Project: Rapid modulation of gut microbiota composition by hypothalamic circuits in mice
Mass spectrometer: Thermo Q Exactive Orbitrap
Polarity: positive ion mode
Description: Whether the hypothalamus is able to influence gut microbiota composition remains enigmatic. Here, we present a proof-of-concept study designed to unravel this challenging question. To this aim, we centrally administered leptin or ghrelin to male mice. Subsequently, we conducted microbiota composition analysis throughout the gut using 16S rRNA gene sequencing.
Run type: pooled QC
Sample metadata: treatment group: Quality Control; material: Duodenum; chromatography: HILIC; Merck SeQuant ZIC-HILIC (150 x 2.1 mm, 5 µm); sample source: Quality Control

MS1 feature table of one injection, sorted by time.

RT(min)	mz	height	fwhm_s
28.15	201.8649	2.1e4	16
28.20	97.0634	4.7e4	205
28.20	125.9388	4.4e4	237
28.25	74.0965	8.7e5	39
28.25	123.0552	6.3e5	93
28.25	61.0399	3.2e5	13
28.25	66.0340	2.2e5	13
28.25	210.1124	3.6e4	90
28.25	234.0767	2.5e4	32
28.25	225.1233	2.3e4	106
28.25	246.8886	2.1e4	38
28.25	202.1801	2.0e4	64
28.36	76.0393	4.7e5	19
28.36	62.0603	3.9e5	45
28.36	174.1239	2.8e4	58
28.36	115.1229	2.7e4	86
28.36	137.0489	2.3e4	29
28.41	66.0340	2.2e5	13
28.41	84.0442	1.2e5	16
28.41	81.0643	6.2e4	115
28.41	308.2943	2.9e4	61
28.41	212.1028	2.7e4	42
28.41	137.0496	2.4e4	58
28.47	110.0200	1.6e5	202
28.47	292.2267	2.2e4	51
28.52	104.0706	7.4e5	55
28.52	108.0682	6.4e5	58
28.52	60.0811	3.2e5	61
28.52	83.0395	3.0e5	19
28.52	101.0790	2.0e5	198
28.52	186.9299	9.5e4	163
28.52	96.0574	7.4e4	157
28.52	196.1080	4.2e4	64
28.52	326.3049	3.7e4	131
28.52	226.1014	3.5e4	71
28.52	354.2788	3.3e4	55
28.52	142.0975	3.1e4	167
28.52	140.1069	3.1e4	138
28.52	231.1701	3.0e4	58
28.52	158.0811	3.0e4	122
